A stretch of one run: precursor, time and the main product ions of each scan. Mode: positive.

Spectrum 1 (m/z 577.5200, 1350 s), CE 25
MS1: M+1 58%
"peak_mz","Relative"
"81.070","118"
"83.086","107"
"85.101","58"
"95.086","186"
"97.102","104"
"109.101","118"
"135.116","58"
"239.236","77"
"265.253","92"
"577.514","999"

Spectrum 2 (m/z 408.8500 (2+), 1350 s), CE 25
"peak_mz","Relative"
"80.948","999"
"90.977","371"
"107.967","118"
"220.934","118"
"272.944","115"
"278.892","159"
"282.904","290"
"294.879","120"
"340.865","439"
"350.892","225"

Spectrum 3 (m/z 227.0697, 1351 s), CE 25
"peak_mz","Relative"
"84.960","470"
"90.977","999"
"102.970","86"
"125.986","240"
"143.997","381"
"158.964","152"
"162.007","58"
"163.027","127"
"167.013","76"
"186.043","60"

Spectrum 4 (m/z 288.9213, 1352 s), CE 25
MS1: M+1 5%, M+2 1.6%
"peak_mz","Relative"
"90.977","999"
"220.934","614"

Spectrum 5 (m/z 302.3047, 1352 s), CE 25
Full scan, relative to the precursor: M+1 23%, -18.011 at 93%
"peak_mz","Relative"
"90.977","32"
"164.920","23"
"215.023","24"
"218.948","31"
"220.905","31"
"236.958","38"
"238.916","23"
"267.194","35"
"274.904","21"
"302.304","999"

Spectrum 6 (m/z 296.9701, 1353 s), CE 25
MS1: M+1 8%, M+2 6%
"peak_mz","Relative"
"80.948","53"
"90.977","72"
"214.917","218"
"232.928","999"
"250.938","567"
"255.943","145"
"256.263","67"
"273.954","60"
"274.975","68"
"279.231","248"

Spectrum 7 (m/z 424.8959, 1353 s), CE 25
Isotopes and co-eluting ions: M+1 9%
"peak_mz","Relative"
"90.977","596"
"164.920","52"
"220.934","999"
"226.891","47"
"288.921","717"
"328.863","51"
"356.848","240"
"374.857","131"
"378.838","46"
"397.873","50"

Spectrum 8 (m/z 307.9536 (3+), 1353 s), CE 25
"peak_mz","Relative"
"90.977","999"
"214.390","233"
"242.906","175"
"256.903","119"
"266.926","440"
"284.938","394"
"285.008","182"
"290.179","142"
"290.213","167"
"290.247","137"

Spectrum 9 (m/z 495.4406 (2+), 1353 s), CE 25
"peak_mz","Relative"
"81.070","67"
"90.977","95"
"95.086","140"
"109.101","77"
"183.174","111"
"318.793","72"
"336.803","115"
"383.139","130"
"439.203","377"
"495.441","999"

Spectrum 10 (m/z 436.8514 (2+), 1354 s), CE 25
"peak_mz","Relative"
"90.977","363"
"220.934","999"
"232.907","66"
"288.921","906"
"300.893","50"
"368.819","83"

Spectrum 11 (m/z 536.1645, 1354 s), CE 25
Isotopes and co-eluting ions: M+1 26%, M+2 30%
"peak_mz","Relative"
"90.977","371"
"167.055","226"
"262.922","115"
"281.050","126"
"299.061","999"
"330.845","193"
"344.976","99"
"359.027","117"
"415.037","305"
"503.106","106"

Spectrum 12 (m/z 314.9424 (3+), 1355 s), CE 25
"peak_mz","Relative"
"90.977","117"
"203.127","367"
"232.890","145"
"250.900","769"
"259.190","203"
"268.911","999"
"273.917","130"
"280.235","165"
"291.927","138"
"298.244","137"

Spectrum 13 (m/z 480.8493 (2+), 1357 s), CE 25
"peak_mz","Relative"
"90.977","542"
"95.086","68"
"220.934","215"
"262.922","199"
"282.905","999"
"300.915","283"
"323.931","132"
"350.892","664"
"412.861","235"
"430.870","76"

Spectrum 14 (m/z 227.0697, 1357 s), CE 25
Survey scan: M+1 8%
"peak_mz","Relative"
"84.960","605"
"90.977","999"
"102.970","106"
"125.986","299"
"143.997","462"
"158.964","162"
"162.007","57"
"163.027","147"
"167.012","97"
"186.043","72"

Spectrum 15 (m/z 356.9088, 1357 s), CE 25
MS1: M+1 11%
"peak_mz","Relative"
"90.977","551"
"220.934","999"
"288.921","408"
"328.864","45"

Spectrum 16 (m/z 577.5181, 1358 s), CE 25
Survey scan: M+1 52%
"peak_mz","Relative"
"81.070","140"
"83.086","118"
"85.101","79"
"95.086","199"
"97.101","100"
"109.101","131"
"121.101","74"
"239.236","80"
"265.253","95"
"577.514","999"

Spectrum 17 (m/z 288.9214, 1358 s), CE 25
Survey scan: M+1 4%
"peak_mz","Relative"
"90.977","999"
"220.934","633"

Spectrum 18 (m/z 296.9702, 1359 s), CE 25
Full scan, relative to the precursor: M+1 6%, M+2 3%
"peak_mz","Relative"
"90.977","64"
"95.086","59"
"214.917","176"
"232.928","999"
"250.938","620"
"255.944","173"
"256.263","69"
"261.220","59"
"273.954","67"
"279.231","236"

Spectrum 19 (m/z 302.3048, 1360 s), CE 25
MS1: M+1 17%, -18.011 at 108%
"peak_mz","Relative"
"90.977","20"
"164.920","23"
"218.947","28"
"220.905","21"
"236.958","37"
"238.915","28"
"267.194","30"
"274.938","22"
"284.292","19"
"302.304","999"

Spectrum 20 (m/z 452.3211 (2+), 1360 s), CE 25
"peak_mz","Relative"
"89.060","370"
"90.977","649"
"145.122","916"
"155.070","473"
"163.132","999"
"217.107","550"
"255.158","434"
"273.169","216"
"316.869","357"
"317.195","904"

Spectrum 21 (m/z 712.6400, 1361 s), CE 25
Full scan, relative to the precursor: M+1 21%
"peak_mz","Relative"
"90.977","296"
"95.086","162"
"183.174","180"
"439.382","661"
"440.806","179"
"467.410","675"
"495.439","999"
"508.795","190"
"523.471","287"
"576.782","161"

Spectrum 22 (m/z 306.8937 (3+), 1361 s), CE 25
"peak_mz","Relative"
"90.977","999"
"158.964","97"
"216.899","66"
"238.907","221"
"260.886","91"
"289.178","118"

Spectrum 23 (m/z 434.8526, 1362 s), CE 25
"peak_mz","Relative"
"80.948","567"
"90.977","791"
"106.951","255"
"155.070","192"
"220.934","999"
"232.927","170"
"236.928","147"
"244.901","133"
"288.921","492"
"366.865","222"

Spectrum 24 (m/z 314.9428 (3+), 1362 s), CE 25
"peak_mz","Relative"
"164.920","101"
"203.127","327"
"232.890","126"
"250.900","770"
"259.190","211"
"268.911","999"
"273.916","113"
"280.235","147"
"291.927","136"
"298.244","119"

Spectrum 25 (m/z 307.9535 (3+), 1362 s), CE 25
"peak_mz","Relative"
"90.977","999"
"158.963","137"
"224.896","144"
"242.906","322"
"266.927","362"
"284.937","494"
"285.010","163"
"290.181","169"
"290.214","211"
"290.247","197"

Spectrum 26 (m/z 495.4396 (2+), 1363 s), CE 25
"peak_mz","Relative"
"81.070","74"
"90.977","110"
"95.086","123"
"109.101","122"
"183.174","72"
"318.791","141"
"336.803","158"
"383.140","138"
"439.202","381"
"495.440","999"

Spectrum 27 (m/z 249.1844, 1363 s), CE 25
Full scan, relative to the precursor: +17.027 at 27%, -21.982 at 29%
"peak_mz","Relative"
"81.070","136"
"95.086","194"
"109.101","147"
"121.101","129"
"133.101","164"
"135.117","148"
"189.164","120"
"231.138","125"
"231.174","218"
"249.187","999"

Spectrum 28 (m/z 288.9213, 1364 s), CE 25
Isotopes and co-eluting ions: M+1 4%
"peak_mz","Relative"
"90.977","999"
"220.934","573"

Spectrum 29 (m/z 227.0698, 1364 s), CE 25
"peak_mz","Relative"
"84.960","539"
"90.977","999"
"102.970","76"
"125.986","270"
"143.996","418"
"158.964","160"
"162.007","62"
"163.027","132"
"167.013","83"
"186.043","60"

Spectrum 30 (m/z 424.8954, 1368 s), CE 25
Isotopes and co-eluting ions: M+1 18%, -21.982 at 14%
"peak_mz","Relative"
"90.977","576"
"95.086","49"
"164.921","43"
"220.934","999"
"226.892","46"
"288.921","709"
"356.848","197"
"374.858","100"
"378.839","65"

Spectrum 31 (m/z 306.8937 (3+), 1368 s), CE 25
"peak_mz","Relative"
"90.977","999"
"158.964","82"
"216.899","79"
"238.907","171"
"260.888","76"
"289.178","93"

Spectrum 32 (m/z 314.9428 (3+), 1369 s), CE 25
"peak_mz","Relative"
"164.921","91"
"203.127","350"
"232.890","101"
"250.901","760"
"259.189","172"
"268.911","999"
"273.916","138"
"280.234","122"
"291.926","141"
"298.246","85"

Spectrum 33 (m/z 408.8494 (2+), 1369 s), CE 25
"peak_mz","Relative"
"80.948","999"
"90.977","332"
"107.967","90"
"158.964","83"
"220.934","115"
"272.944","87"
"278.894","95"
"282.904","242"
"340.864","366"
"350.891","209"

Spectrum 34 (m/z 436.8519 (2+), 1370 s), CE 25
"peak_mz","Relative"
"90.977","410"
"214.791","48"
"220.934","999"
"232.908","43"
"288.921","857"
"300.893","45"
"368.821","48"

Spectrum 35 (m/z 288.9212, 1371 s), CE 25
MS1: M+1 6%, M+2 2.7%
"peak_mz","Relative"
"90.977","999"
"220.934","600"

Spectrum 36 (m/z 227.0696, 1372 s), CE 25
"peak_mz","Relative"
"84.960","520"
"90.977","999"
"102.970","97"
"125.986","283"
"143.996","440"
"158.964","173"
"162.007","56"
"163.027","129"
"167.012","103"
"186.043","57"

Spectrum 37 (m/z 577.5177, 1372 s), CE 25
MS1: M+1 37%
"peak_mz","Relative"
"81.070","124"
"83.086","123"
"85.101","64"
"95.086","199"
"97.101","105"
"109.101","140"
"123.116","68"
"239.235","66"
"265.250","79"
"577.514","999"

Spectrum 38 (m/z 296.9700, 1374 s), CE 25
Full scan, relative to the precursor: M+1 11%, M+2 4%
"peak_mz","Relative"
"80.948","67"
"90.977","73"
"214.917","218"
"232.928","999"
"250.938","616"
"255.943","163"
"256.262","75"
"261.220","61"
"273.954","77"
"279.231","268"

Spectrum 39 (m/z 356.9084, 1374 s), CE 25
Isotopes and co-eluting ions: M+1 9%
"peak_mz","Relative"
"90.977","589"
"220.934","999"
"288.921","515"
"328.864","45"

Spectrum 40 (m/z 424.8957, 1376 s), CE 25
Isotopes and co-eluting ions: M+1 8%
"peak_mz","Relative"
"90.977","569"
"96.922","44"
"220.934","999"
"288.921","674"
"328.863","54"
"356.848","152"
"374.858","93"
"378.840","44"

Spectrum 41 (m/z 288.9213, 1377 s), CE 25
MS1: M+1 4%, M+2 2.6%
"peak_mz","Relative"
"90.977","999"
"220.934","586"

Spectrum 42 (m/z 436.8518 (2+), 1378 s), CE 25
"peak_mz","Relative"
"90.977","439"
"220.934","999"
"288.921","956"

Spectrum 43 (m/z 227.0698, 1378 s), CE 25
"peak_mz","Relative"
"84.960","555"
"90.977","999"
"102.970","84"
"125.986","269"
"143.997","421"
"158.964","164"
"162.007","48"
"163.027","125"
"167.013","79"
"186.043","59"

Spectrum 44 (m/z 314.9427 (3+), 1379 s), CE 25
"peak_mz","Relative"
"203.127","267"
"232.890","125"
"250.900","788"
"259.190","153"
"268.911","999"
"273.916","122"
"280.234","92"
"291.927","140"
"298.245","99"
"310.958","80"

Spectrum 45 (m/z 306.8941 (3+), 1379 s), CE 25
"peak_mz","Relative"
"90.977","999"
"158.964","91"
"216.899","71"
"238.906","192"
"260.887","85"
"289.179","97"

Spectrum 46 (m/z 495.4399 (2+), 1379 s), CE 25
"peak_mz","Relative"
"85.102","68"
"90.977","109"
"95.086","115"
"109.101","108"
"183.174","91"
"318.791","123"
"336.802","162"
"383.140","142"
"439.202","282"
"495.440","999"

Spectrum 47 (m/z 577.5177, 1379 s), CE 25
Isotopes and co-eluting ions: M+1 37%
"peak_mz","Relative"
"81.070","138"
"83.086","147"
"85.101","70"
"95.086","219"
"97.101","106"
"109.101","115"
"123.117","70"
"239.236","76"
"265.251","92"
"577.515","999"

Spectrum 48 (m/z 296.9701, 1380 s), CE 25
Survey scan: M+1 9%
"peak_mz","Relative"
"80.948","64"
"90.977","75"
"214.917","216"
"232.928","999"
"250.938","580"
"255.944","148"
"256.263","68"
"261.221","53"
"273.954","59"
"279.231","232"

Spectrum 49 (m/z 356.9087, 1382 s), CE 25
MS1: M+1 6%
"peak_mz","Relative"
"90.977","608"
"220.934","999"
"288.921","413"
"328.863","57"

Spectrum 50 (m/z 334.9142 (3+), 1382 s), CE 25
"peak_mz","Relative"
"90.977","999"
"178.901","72"
"204.956","136"
"220.934","384"
"232.928","232"
"250.938","184"
"266.928","127"
"270.868","85"
"284.937","135"
"288.879","129"

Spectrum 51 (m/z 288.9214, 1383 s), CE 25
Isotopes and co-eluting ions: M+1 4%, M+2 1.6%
"peak_mz","Relative"
"90.977","999"
"220.934","611"

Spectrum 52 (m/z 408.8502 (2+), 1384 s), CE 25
"peak_mz","Relative"
"80.948","999"
"90.977","370"
"107.967","124"
"158.963","75"
"220.934","156"
"278.893","118"
"282.905","268"
"340.864","377"
"350.893","192"
"358.876","72"

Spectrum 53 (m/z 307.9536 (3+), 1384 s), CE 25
"peak_mz","Relative"
"90.977","999"
"215.825","191"
"220.904","151"
"242.906","234"
"266.925","474"
"284.936","409"
"285.009","190"
"290.178","173"
"290.213","182"
"290.247","194"

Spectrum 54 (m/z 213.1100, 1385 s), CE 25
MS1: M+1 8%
"peak_mz","Relative"
"82.945","21"
"88.076","94"
"177.090","43"
"195.101","21"
"195.137","32"
"196.086","124"
"197.094","443"
"213.113","999"

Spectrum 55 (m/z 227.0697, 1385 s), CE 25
"peak_mz","Relative"
"84.960","542"
"90.977","999"
"102.970","87"
"125.986","265"
"143.997","409"
"158.964","179"
"162.007","59"
"163.027","139"
"167.012","93"
"186.043","70"

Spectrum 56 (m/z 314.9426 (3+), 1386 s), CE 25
"peak_mz","Relative"
"90.977","102"
"203.127","325"
"232.891","102"
"250.900","709"
"259.190","183"
"268.911","999"
"273.916","144"
"280.234","135"
"291.926","126"
"298.245","122"

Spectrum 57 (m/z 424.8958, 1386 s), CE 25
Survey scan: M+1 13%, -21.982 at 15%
"peak_mz","Relative"
"90.977","547"
"220.934","999"
"288.921","839"
"328.865","60"
"356.848","153"
"374.861","78"
"378.841","51"

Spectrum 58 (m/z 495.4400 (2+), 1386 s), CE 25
"peak_mz","Relative"
"90.977","113"
"95.086","160"
"109.101","112"
"183.174","97"
"318.793","112"
"336.801","188"
"383.140","191"
"436.893","97"
"439.203","393"
"495.440","999"

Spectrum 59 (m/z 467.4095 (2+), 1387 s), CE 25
"peak_mz","Relative"
"81.070","91"
"85.102","89"
"90.977","293"
"95.086","175"
"109.101","188"
"155.143","79"
"183.174","88"
"262.922","125"
"349.854","74"
"467.413","999"

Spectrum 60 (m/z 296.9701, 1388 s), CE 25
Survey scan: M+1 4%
"peak_mz","Relative"
"80.948","77"
"90.977","74"
"204.933","58"
"214.917","164"
"232.928","999"
"250.938","584"
"255.944","171"
"256.263","85"
"273.954","70"
"279.231","266"

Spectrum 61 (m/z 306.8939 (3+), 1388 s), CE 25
"peak_mz","Relative"
"90.977","999"
"158.964","92"
"216.899","93"
"238.907","232"
"260.888","100"
"289.180","108"

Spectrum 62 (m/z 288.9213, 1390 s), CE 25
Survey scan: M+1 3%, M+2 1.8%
"peak_mz","Relative"
"90.977","999"
"220.934","579"

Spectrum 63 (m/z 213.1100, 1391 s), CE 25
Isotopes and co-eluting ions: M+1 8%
"peak_mz","Relative"
"82.945","18"
"88.076","69"
"177.091","36"
"177.126","20"
"195.138","27"
"196.086","121"
"197.094","420"
"213.113","999"

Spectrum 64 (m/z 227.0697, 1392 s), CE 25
"peak_mz","Relative"
"84.960","449"
"90.977","999"
"102.970","76"
"125.986","211"
"143.997","362"
"158.964","158"
"162.007","61"
"163.027","114"
"167.013","84"
"186.043","51"

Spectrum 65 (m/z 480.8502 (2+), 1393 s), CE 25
"peak_mz","Relative"
"90.977","530"
"95.086","98"
"220.934","305"
"262.923","213"
"282.904","999"
"300.914","248"
"323.930","120"
"350.891","520"
"412.863","294"
"430.872","105"

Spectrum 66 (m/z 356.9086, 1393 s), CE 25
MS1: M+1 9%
"peak_mz","Relative"
"90.977","658"
"158.964","42"
"220.934","999"
"288.921","383"
"328.863","41"

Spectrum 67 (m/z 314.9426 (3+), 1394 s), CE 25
"peak_mz","Relative"
"90.977","111"
"203.127","397"
"232.890","106"
"250.901","772"
"259.190","254"
"268.911","999"
"273.917","122"
"280.235","118"
"291.927","139"
"298.245","114"

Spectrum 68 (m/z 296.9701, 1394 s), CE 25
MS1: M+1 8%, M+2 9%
"peak_mz","Relative"
"80.948","74"
"90.977","75"
"95.086","57"
"214.917","180"
"232.928","999"
"250.938","565"
"255.944","148"
"256.263","89"
"273.954","62"
"279.231","243"

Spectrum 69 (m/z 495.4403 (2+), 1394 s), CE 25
"peak_mz","Relative"
"85.102","76"
"90.977","77"
"95.086","134"
"109.101","114"
"183.174","84"
"318.791","114"
"336.803","185"
"383.139","126"
"439.202","332"
"495.441","999"

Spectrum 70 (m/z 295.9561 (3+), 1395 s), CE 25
"peak_mz","Relative"
"80.948","127"
"90.977","999"
"213.806","52"
"228.036","84"
"232.928","113"
"250.938","46"
"278.219","101"
"279.231","57"

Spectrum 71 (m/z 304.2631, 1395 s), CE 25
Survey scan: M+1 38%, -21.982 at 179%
"peak_mz","Relative"
"80.948","25"
"90.977","442"
"106.951","134"
"113.060","75"
"236.908","47"
"240.874","24"
"240.912","28"
"258.882","70"
"286.181","40"
"304.263","999"

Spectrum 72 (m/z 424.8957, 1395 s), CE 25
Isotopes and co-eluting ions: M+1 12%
"peak_mz","Relative"
"90.977","523"
"220.934","999"
"288.921","640"
"328.864","57"
"356.847","116"
"374.858","75"

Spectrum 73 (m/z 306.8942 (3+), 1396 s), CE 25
"peak_mz","Relative"
"90.977","999"
"158.964","76"
"216.900","78"
"238.907","206"
"260.886","82"
"289.180","79"

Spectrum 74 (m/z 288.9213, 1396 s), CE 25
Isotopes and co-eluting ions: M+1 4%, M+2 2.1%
"peak_mz","Relative"
"90.977","999"
"220.934","591"

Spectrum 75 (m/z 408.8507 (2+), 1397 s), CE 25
"peak_mz","Relative"
"80.948","999"
"90.977","337"
"107.967","110"
"220.934","116"
"272.944","71"
"278.892","162"
"282.905","247"
"300.914","65"
"340.863","386"
"350.890","227"

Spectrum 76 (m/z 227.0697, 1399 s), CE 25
"peak_mz","Relative"
"84.960","426"
"90.977","999"
"102.970","70"
"125.986","218"
"143.996","346"
"158.964","166"
"162.007","49"
"163.027","99"
"167.012","73"
"186.043","49"

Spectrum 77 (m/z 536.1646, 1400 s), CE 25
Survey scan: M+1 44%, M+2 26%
"peak_mz","Relative"
"90.977","323"
"167.055","259"
"213.844","99"
"262.922","95"
"281.052","109"
"299.061","999"
"330.845","199"
"344.976","124"
"359.029","156"
"415.033","232"

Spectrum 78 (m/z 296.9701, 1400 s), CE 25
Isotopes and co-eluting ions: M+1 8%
"peak_mz","Relative"
"80.948","83"
"90.977","79"
"214.917","148"
"232.928","999"
"250.938","565"
"255.943","162"
"256.263","92"
"261.221","54"
"273.954","68"
"279.231","273"

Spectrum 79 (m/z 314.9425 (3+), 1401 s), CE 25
"peak_mz","Relative"
"90.977","108"
"203.127","430"
"232.890","137"
"250.900","754"
"259.190","172"
"268.911","999"
"273.917","123"
"280.235","110"
"291.927","144"
"298.245","141"

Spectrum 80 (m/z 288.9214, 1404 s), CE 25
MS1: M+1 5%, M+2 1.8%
"peak_mz","Relative"
"90.977","999"
"220.934","610"

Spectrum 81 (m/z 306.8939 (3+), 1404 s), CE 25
"peak_mz","Relative"
"90.977","999"
"158.963","74"
"216.898","75"
"238.907","230"
"260.888","67"
"289.179","94"

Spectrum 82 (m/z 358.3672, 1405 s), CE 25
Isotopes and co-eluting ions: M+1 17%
"peak_mz","Relative"
"80.948","27"
"90.977","145"
"116.052","22"
"161.018","23"
"168.964","51"
"220.934","46"
"221.938","38"
"290.008","22"
"298.877","96"
"358.367","999"

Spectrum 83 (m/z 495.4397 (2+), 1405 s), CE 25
"peak_mz","Relative"
"83.086","82"
"90.977","127"
"95.086","152"
"109.101","86"
"183.174","92"
"318.791","79"
"336.802","135"
"383.140","150"
"439.203","395"
"495.440","999"

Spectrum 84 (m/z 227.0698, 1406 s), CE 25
"peak_mz","Relative"
"84.960","449"
"90.977","999"
"102.970","73"
"125.986","217"
"143.997","338"
"158.964","159"
"162.007","51"
"163.027","114"
"167.013","71"
"186.043","55"

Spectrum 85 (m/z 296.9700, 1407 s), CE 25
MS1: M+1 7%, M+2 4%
"peak_mz","Relative"
"80.948","79"
"90.977","89"
"214.917","170"
"232.928","999"
"250.938","580"
"255.944","176"
"256.263","80"
"261.220","68"
"273.954","74"
"279.231","263"

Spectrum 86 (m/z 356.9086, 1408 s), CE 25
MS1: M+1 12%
"peak_mz","Relative"
"90.977","609"
"158.964","40"
"220.934","999"
"288.921","429"
"328.863","46"

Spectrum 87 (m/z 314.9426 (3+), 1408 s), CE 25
"peak_mz","Relative"
"139.111","88"
"203.127","540"
"232.889","132"
"250.900","706"
"259.190","210"
"268.911","999"
"273.917","134"
"280.235","126"
"291.925","128"
"298.246","138"

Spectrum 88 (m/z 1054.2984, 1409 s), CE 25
"peak_mz","Relative"
"90.977","270"
"167.055","240"
"225.042","250"
"239.095","649"
"285.010","145"
"299.061","741"
"355.069","999"
"359.028","465"
"415.037","137"
"429.082","167"

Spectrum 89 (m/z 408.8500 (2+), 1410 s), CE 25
"peak_mz","Relative"
"80.948","999"
"90.977","346"
"107.967","151"
"158.964","59"
"220.934","133"
"272.943","93"
"278.893","170"
"282.904","294"
"340.863","367"
"350.894","182"

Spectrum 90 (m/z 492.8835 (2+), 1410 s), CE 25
"peak_mz","Relative"
"81.070","57"
"90.977","124"
"95.086","60"
"220.934","273"
"288.921","999"
"356.848","243"
"374.859","105"
"378.840","89"
"424.837","242"
"474.465","99"

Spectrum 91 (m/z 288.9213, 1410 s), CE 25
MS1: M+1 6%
"peak_mz","Relative"
"90.977","999"
"220.934","574"

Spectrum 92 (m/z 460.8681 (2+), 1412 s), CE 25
"peak_mz","Relative"
"90.977","159"
"119.085","74"
"194.935","55"
"232.927","61"
"256.905","105"
"262.922","92"
"274.916","53"
"324.892","999"
"342.904","69"
"392.879","401"

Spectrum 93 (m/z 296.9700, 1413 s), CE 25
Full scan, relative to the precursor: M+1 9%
"peak_mz","Relative"
"80.948","94"
"90.977","103"
"214.917","198"
"232.928","999"
"250.938","559"
"255.943","165"
"256.263","79"
"261.220","59"
"273.954","63"
"279.231","264"

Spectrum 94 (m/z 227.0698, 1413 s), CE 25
"peak_mz","Relative"
"84.960","412"
"90.977","999"
"102.970","65"
"125.986","210"
"143.996","345"
"158.964","161"
"162.007","49"
"163.027","107"
"167.012","67"
"186.043","46"

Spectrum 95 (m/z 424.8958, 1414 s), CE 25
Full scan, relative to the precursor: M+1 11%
"peak_mz","Relative"
"90.977","527"
"95.086","51"
"96.922","49"
"220.934","999"
"288.921","674"
"356.846","96"
"374.858","42"
"378.841","49"

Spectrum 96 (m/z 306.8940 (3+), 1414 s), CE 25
"peak_mz","Relative"
"90.977","999"
"158.963","73"
"216.899","89"
"238.907","207"
"260.887","90"
"289.179","86"

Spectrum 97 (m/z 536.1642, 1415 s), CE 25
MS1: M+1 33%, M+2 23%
"peak_mz","Relative"
"80.948","87"
"90.977","354"
"167.055","200"
"262.923","103"
"281.051","100"
"299.061","999"
"330.844","180"
"344.975","106"
"359.028","108"
"415.035","280"

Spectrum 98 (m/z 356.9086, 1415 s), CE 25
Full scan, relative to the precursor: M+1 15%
"peak_mz","Relative"
"90.977","615"
"220.934","999"
"288.921","429"

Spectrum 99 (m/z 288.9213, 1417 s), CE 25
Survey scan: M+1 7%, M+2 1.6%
"peak_mz","Relative"
"90.977","999"
"220.934","708"

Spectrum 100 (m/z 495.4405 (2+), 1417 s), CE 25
"peak_mz","Relative"
"90.977","119"
"95.086","135"
"109.101","101"
"183.174","114"
"318.791","226"
"336.802","292"
"383.140","156"
"436.890","105"
"439.202","370"
"495.441","999"

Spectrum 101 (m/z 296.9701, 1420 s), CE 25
"peak_mz","Relative"
"80.948","94"
"90.977","108"
"95.086","68"
"214.917","210"
"232.928","999"
"250.938","559"
"255.943","162"
"256.263","77"
"261.220","78"
"279.231","309"

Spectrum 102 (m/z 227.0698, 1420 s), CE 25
"peak_mz","Relative"
"84.960","382"
"90.977","999"
"102.970","59"
"125.986","196"
"143.997","308"
"158.964","159"
"162.007","49"
"163.027","98"
"167.013","64"
"186.043","50"

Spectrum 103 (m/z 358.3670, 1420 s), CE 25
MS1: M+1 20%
"peak_mz","Relative"
"80.948","22"
"90.977","103"
"116.053","21"
"161.018","21"
"168.963","35"
"215.232","22"
"220.934","64"
"221.937","26"
"298.877","71"
"358.367","999"

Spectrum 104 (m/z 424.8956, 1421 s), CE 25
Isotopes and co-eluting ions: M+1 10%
"peak_mz","Relative"
"90.977","535"
"220.934","999"
"288.921","745"
"328.862","47"
"356.849","98"
"374.858","53"
"378.838","53"

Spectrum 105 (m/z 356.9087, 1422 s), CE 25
"peak_mz","Relative"
"90.977","618"
"158.964","42"
"220.934","999"
"288.921","443"

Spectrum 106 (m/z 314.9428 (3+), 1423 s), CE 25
"peak_mz","Relative"
"90.977","98"
"139.111","106"
"203.127","477"
"232.889","142"
"250.900","752"
"259.190","294"
"268.911","999"
"273.917","135"
"280.236","107"
"291.927","127"

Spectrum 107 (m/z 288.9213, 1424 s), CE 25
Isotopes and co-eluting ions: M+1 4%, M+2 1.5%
"peak_mz","Relative"
"90.977","999"
"220.934","616"

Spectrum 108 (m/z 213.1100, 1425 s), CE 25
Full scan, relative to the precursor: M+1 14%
"peak_mz","Relative"
"82.945","20"
"88.076","86"
"177.090","35"
"195.137","24"
"196.087","120"
"197.094","426"
"213.113","999"

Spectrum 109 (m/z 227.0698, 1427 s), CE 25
"peak_mz","Relative"
"84.960","357"
"90.977","999"
"102.970","54"
"125.986","173"
"143.996","249"
"158.964","175"
"162.007","45"
"163.027","75"
"167.012","54"

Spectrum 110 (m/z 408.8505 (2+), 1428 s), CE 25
"peak_mz","Relative"
"80.948","999"
"90.977","343"
"107.967","173"
"220.935","143"
"272.943","119"
"278.894","150"
"282.905","222"
"300.915","101"
"340.864","334"
"350.891","207"

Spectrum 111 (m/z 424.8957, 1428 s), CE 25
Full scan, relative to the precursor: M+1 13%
"peak_mz","Relative"
"90.977","556"
"220.934","999"
"288.921","703"
"328.864","50"
"356.848","92"
"374.860","55"

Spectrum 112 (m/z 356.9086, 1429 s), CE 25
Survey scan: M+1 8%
"peak_mz","Relative"
"90.977","621"
"220.934","999"
"288.921","425"

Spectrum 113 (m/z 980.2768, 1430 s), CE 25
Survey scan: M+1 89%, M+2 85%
"peak_mz","Relative"
"90.977","294"
"167.055","404"
"225.041","289"
"239.095","525"
"281.051","200"
"299.061","999"
"355.069","581"
"359.027","643"
"415.038","190"
"429.087","343"

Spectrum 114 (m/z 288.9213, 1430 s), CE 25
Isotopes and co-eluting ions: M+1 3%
"peak_mz","Relative"
"90.977","999"
"220.934","595"

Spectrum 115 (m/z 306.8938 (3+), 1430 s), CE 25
"peak_mz","Relative"
"90.977","999"
"158.964","86"
"216.899","81"
"238.907","203"
"260.889","68"
"289.178","90"

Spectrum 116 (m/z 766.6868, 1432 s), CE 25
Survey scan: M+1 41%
"peak_mz","Relative"
"90.977","164"
"95.085","190"
"220.934","181"
"288.922","234"
"350.889","160"
"467.410","999"
"493.422","354"
"521.453","271"
"549.485","388"
"577.516","591"

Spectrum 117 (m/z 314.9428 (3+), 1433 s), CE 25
"peak_mz","Relative"
"90.977","107"
"139.111","114"
"203.127","504"
"250.900","690"
"259.190","242"
"268.911","999"
"273.916","139"
"280.235","106"
"291.927","127"
"298.244","128"

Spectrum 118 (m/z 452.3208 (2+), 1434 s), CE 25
"peak_mz","Relative"
"89.060","394"
"90.977","724"
"145.122","807"
"155.069","366"
"163.132","999"
"217.107","420"
"255.159","332"
"273.169","270"
"316.870","321"
"317.195","894"

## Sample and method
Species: Homo sapiens
MS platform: ABI Sciex 6600 TripleTOF
Strain: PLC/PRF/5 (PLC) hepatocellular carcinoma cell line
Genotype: circLARP2 knockout
Material: Cultured cells
Sample: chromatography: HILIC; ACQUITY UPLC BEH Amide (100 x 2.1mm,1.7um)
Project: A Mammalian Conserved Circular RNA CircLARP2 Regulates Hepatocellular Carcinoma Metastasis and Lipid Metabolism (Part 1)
